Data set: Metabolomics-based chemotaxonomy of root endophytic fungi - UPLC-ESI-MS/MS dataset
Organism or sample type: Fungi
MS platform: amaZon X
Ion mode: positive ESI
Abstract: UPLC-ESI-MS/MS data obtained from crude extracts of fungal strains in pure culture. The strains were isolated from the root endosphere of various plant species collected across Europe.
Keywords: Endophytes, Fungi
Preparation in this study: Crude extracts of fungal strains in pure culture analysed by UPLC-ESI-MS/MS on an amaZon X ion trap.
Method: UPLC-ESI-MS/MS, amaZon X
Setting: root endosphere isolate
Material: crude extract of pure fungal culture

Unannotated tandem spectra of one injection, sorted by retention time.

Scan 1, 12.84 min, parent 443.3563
strong (>30%): 409.3083 424.2754 425.2375
medium (5-30%): 177.0428 269.1723 273.1902 281.0591 283.1472 285.1256 301.1292 303.2346 315.1780 317.2596 355.1791 395.2294 396.3658 397.2292 407.2302 408.2461 410.2400 423.2806 426.2386

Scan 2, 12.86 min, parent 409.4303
strong (>30%): 221.1449 222.1407 243.1091 249.1184 250.1552 257.0990 266.1169 267.1066 283.1100 285.1477 362.3224 381.2858 391.2635
medium (5-30%): 189.0794 281.1489 284.1135 295.0957 337.2284 351.2255 363.2652 389.1875 392.2409

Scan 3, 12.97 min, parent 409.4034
strong (>30%): 267.1552 284.1331 285.1318 365.2994 391.2441
medium (5-30%): 197.0546 199.0243 211.1241 213.1245 223.0618 225.1242 239.0677 249.0950 250.1206 265.1042 266.1626 283.1147 307.1478 321.1680 351.1779 366.2529 392.2141

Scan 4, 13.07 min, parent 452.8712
strong (>30%): 312.3693
medium (5-30%): 172.1836 184.2243 295.1124 309.1235 310.3056 313.3504 325.0961 411.1754 413.1788 433.2736 434.2144 435.3300
weak (<5%): 311.0529 339.0812 410.2527 431.9197 432.2475 432.8268 433.6635 436.3345 451.0353

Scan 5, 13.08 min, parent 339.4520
strong (>30%): 303.2303 321.3021
medium (5-30%): 171.1465 177.1589 185.1494 213.1317 227.2216 241.1645 255.1609 269.2054 304.2694 322.2693
weak (<5%): 121.1294 163.1972 167.0811 181.1165 195.1617 205.1252 209.2524 219.1480 223.2242 251.1681

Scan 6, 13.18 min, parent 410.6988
strong (>30%): 393.2892
medium (5-30%): 125.1620 173.0519 175.1010 191.0640 213.1178 215.1308 231.1728 249.0793 265.1396 267.1201 321.2055 391.2072 392.3339 394.3212
weak (<5%): 187.1115 201.1240 266.1282 268.1209 269.1789 295.1401 323.2094

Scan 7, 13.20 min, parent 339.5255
strong (>30%): 199.1421 255.1597 303.3251 321.2772
medium (5-30%): 115.0856 136.0843 137.1468 163.1466 165.1470 181.0719 184.8674 223.1305 240.8967 243.1782 254.2720 265.2090 277.2094 283.3345 285.1773 296.3569 320.2092 322.2210

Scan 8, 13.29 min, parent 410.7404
strong (>30%): 393.2643
medium (5-30%): 125.1477 191.0755 213.1108 215.1077 265.1489 267.1419 269.1476 287.1872 309.2238 321.1941 323.1730 327.1688 391.2428 394.3073
weak (<5%): 173.0623 175.1011 199.0694 225.0954 253.0822 285.1520 375.3163

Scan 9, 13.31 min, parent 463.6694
strong (>30%): 355.1742
medium (5-30%): 356.2329 357.1656 403.2631 417.4586 418.1399 419.0596 421.1794 444.3824 445.2805 446.2788 447.2498
weak (<5%): 271.1803 321.2785 324.0223 362.1082 392.3697 404.3162 405.3091 410.7725 427.3124 427.6515

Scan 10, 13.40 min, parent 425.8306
strong (>30%): 255.1451 283.1471 285.1611 301.1598 379.2867 381.3161 397.2606 407.2697 409.2691
medium (5-30%): 239.1316 267.0527 281.1070 295.1639 299.1914 309.1275 327.2175 337.2273 339.1673 363.2811 383.2336 391.3177 408.2043

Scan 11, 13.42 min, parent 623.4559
strong (>30%): 511.2098
medium (5-30%): 493.1951 494.2016 512.1978
weak (<5%): 432.2670 495.2558 513.2347

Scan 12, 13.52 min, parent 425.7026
strong (>30%): 283.1178 407.2410 408.3025 409.2949
medium (5-30%): 255.1490 263.0882 267.1262 271.1813 281.1418 284.1062 285.1707 299.1337 301.1168 337.1591 373.2731 379.2796 380.2289 381.2448 383.2632 391.3105 397.2334 406.2729
